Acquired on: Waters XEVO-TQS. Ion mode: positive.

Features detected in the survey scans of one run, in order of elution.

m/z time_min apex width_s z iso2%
59.011 6.10 5.7e7 14 - -
144.316 6.10 2.4e7 12 - -
145.533 6.10 2.4e7 14 - -
55.873 6.10 1.9e7 12 - -
60.292 6.10 1.4e7 12 - -
145.853 6.10 1.2e7 61 - -
235.891 6.10 1.1e7 102 - -
227.566 6.10 1.0e7 10 - -
144.124 6.10 8.6e6 8 - -
226.990 6.10 7.8e6 77 - -
173.583 6.10 6.6e6 37 - -
226.798 6.10 6.5e6 86 - -
147.903 6.10 6.2e6 55 - -
227.630 6.10 6.2e6 16 - -
128.370 6.10 6.1e6 53 - -
285.069 6.10 5.9e6 8 - -
143.228 6.10 5.8e6 10 - -
148.287 6.10 5.1e6 8 - -
173.647 6.10 4.9e6 18 - -
358.385 6.10 4.8e6 18 - -
359.794 6.10 4.6e6 16 - -
139.129 6.10 4.1e6 8 - -
146.686 6.13 8.4e7 77 - -
145.469 6.13 5.8e7 14 - -
59.139 6.13 5.7e7 14 - -
58.883 6.13 5.5e7 14 - -
59.331 6.13 4.5e7 14 - -
146.366 6.13 2.4e7 22 - -
60.100 6.13 1.8e7 14 - -
146.302 6.13 1.8e7 12 - -
59.908 6.13 1.8e7 12 - -
60.036 6.13 1.8e7 12 - -
59.844 6.13 1.8e7 12 - -
56.193 6.13 1.7e7 12 - -
59.651 6.13 1.5e7 12 - -
146.174 6.13 1.4e7 16 - -
145.982 6.13 1.4e7 37 - -
58.434 6.13 1.4e7 12 - -
144.252 6.13 1.4e7 12 - -
55.616 6.13 1.2e7 12 - -
55.552 6.13 1.2e7 12 - -
234.098 6.13 1.1e7 110 - -
235.635 6.13 8.7e6 98 - -
227.182 6.13 8.7e6 98 - -
234.290 6.13 8.1e6 59 - -
58.370 6.13 8.0e6 10 - -
83.220 6.13 7.9e6 8 - -
128.434 6.13 7.3e6 14 - -
361.587 6.13 6.7e6 10 - -
147.967 6.13 6.6e6 55 - -
73.869 6.13 6.5e6 8 - -
147.647 6.13 6.4e6 16 - -
360.370 6.13 5.5e6 20 - -
147.454 6.17 3.2e7 12 - -
56.001 6.17 1.9e7 12 - -
56.065 6.17 1.9e7 12 - -
147.519 6.17 1.8e7 12 - -
55.681 6.17 1.8e7 12 - -
59.972 6.17 1.8e7 12 - -
55.745 6.17 1.8e7 12 - -
56.129 6.17 1.7e7 12 - -
55.937 6.17 1.7e7 12 - -
145.597 6.17 1.4e7 14 - -
145.918 6.17 1.4e7 35 - -
145.725 6.17 1.3e7 41 - -
83.156 6.17 1.1e7 10 - -
83.028 6.17 1.1e7 10 - -
82.964 6.17 1.0e7 12 - -
83.092 6.17 1.0e7 10 - -
83.348 6.17 9.6e6 8 - -
235.571 6.17 9.1e6 96 - -
236.275 6.17 8.9e6 63 - -
227.310 6.17 8.5e6 73 - -
82.772 6.17 8.2e6 12 - -
82.900 6.17 7.7e6 10 - -
227.438 6.17 7.5e6 55 - -
227.502 6.17 7.3e6 75 - -
82.644 6.17 6.9e6 8 - -
359.666 6.17 6.6e6 35 - -
83.412 6.17 6.4e6 8 - -
359.730 6.17 6.2e6 24 - -
360.050 6.17 5.7e6 18 - -
184.469 6.17 4.8e6 8 - -
360.114 6.17 4.7e6 18 - -
360.178 6.17 4.6e6 22 - -
58.755 6.20 4.9e7 14 - -
59.267 6.20 4.4e7 14 - -
230.320 6.20 3.9e7 14 - -
230.256 6.20 3.8e7 14 - -
58.627 6.20 3.7e7 14 - -
230.063 6.20 3.5e7 14 - -
230.192 6.20 3.4e7 14 - -
230.448 6.20 3.3e7 14 - -
230.128 6.20 3.3e7 14 - -
229.999 6.20 3.2e7 14 - -
230.512 6.20 3.1e7 14 - -
230.384 6.20 3.1e7 14 - -
229.935 6.20 3.0e7 14 - -
230.576 6.20 2.8e7 8 - -
59.395 6.20 2.7e7 12 - -
229.871 6.20 2.4e7 8 - -
58.499 6.20 2.2e7 12 - -
229.807 6.20 2.1e7 14 - -
56.257 6.20 1.6e7 12 - -
229.743 6.20 1.5e7 8 - -
59.459 6.20 1.3e7 12 - -
144.188 6.20 1.1e7 12 - -
361.459 6.20 9.6e6 12 - -
83.284 6.20 8.5e6 10 - -
55.488 6.20 8.2e6 10 - -
360.434 6.20 7.3e6 29 - -
342.954 6.24 6.6e7 6 - -
343.082 6.24 5.6e7 10 - -
343.146 6.24 5.0e7 10 - -
343.018 6.24 5.0e7 10 - -
342.826 6.24 5.0e7 10 - -
342.890 6.24 4.9e7 10 - -
342.762 6.24 4.9e7 10 - -
342.698 6.24 4.8e7 8 - -
342.634 6.24 4.7e7 10 - -
343.210 6.24 4.5e7 10 - -
343.274 6.24 4.0e7 12 - -
343.338 6.24 3.5e7 10 - -
342.570 6.24 3.4e7 8 - -
344.747 6.24 3.2e7 12 - -
345.003 6.24 3.1e7 10 - -
342.506 6.24 3.0e7 10 - -
344.811 6.24 2.7e7 12 - -
344.555 6.24 2.7e7 14 - -
344.875 6.24 2.6e7 10 - -
344.619 6.24 2.4e7 12 - -
524.087 6.27 4.5e7 8 - -
524.407 6.27 4.4e7 6 - -
524.280 6.27 4.1e7 6 - -
524.023 6.27 4.0e7 6 - -
524.216 6.27 3.9e7 8 - -
326.946 6.27 2.9e7 10 - -
327.074 6.27 2.7e7 10 - -
327.266 6.27 2.7e7 10 - -
326.882 6.27 2.6e7 10 - -
327.010 6.27 2.5e7 10 - -
326.754 6.27 2.4e7 10 - -
326.562 6.27 2.4e7 10 - -
326.818 6.27 2.3e7 10 - -
568.840 6.27 2.2e7 8 - -
326.626 6.27 2.2e7 12 - -
326.690 6.27 2.2e7 14 - -
327.202 6.27 2.2e7 10 - -
327.330 6.27 2.1e7 12 - -
327.138 6.27 2.1e7 12 - -
568.968 6.27 2.1e7 10 - -
328.931 6.27 1.9e7 12 - -
329.059 6.27 1.8e7 16 - -
327.458 6.27 1.5e7 16 - -
329.123 6.27 1.4e7 18 - -
233.970 6.27 1.1e7 120 - -
279.306 6.27 9.6e6 312 - -
656.359 6.30 9.5e7 8 - -
789.331 6.30 9.4e7 6 - -
513.459 6.30 9.4e7 6 - -
491.819 6.30 9.4e7 6 - -
469.730 6.30 9.3e7 6 - -
447.321 6.30 9.3e7 6 - -
744.965 6.30 9.2e7 8 - -
832.032 6.30 9.2e7 6 - -
656.423 6.30 9.1e7 8 - -
447.449 6.30 9.1e7 6 - -
656.103 6.30 9.1e7 8 - -
491.114 6.30 9.0e7 6 - -
513.267 6.30 9.0e7 6 - -
789.395 6.30 9.0e7 6 - -
491.050 6.30 8.9e7 6 - -
656.487 6.30 8.8e7 8 - -
468.962 6.30 8.8e7 6 - -
513.587 6.30 8.7e7 6 - -
491.755 6.30 8.7e7 6 - -
656.551 6.30 8.7e7 8 - -
700.726 6.30 8.7e7 8 - -
832.801 6.30 8.7e7 6 - -
745.157 6.30 8.6e7 8 - -
447.193 6.30 8.6e7 6 - -
832.737 6.30 8.6e7 6 - -
447.257 6.30 8.5e7 6 - -
745.093 6.30 8.5e7 8 - -
656.039 6.30 8.4e7 8 - -
513.203 6.30 8.4e7 6 - -
469.794 6.30 8.4e7 6 - -
447.513 6.30 8.3e7 6 - -
447.577 6.30 8.3e7 6 - -
745.221 6.30 8.3e7 8 - -
833.249 6.30 8.3e7 6 - -
469.090 6.30 8.3e7 6 - -
700.854 6.30 8.2e7 8 - -
789.459 6.30 8.2e7 6 - -
513.651 6.30 8.2e7 6 - -
447.641 6.30 8.1e7 8 - -
832.865 6.30 8.1e7 6 - -
655.975 6.30 8.0e7 8 - -
833.121 6.30 8.0e7 6 - -
513.715 6.30 8.0e7 6 - -
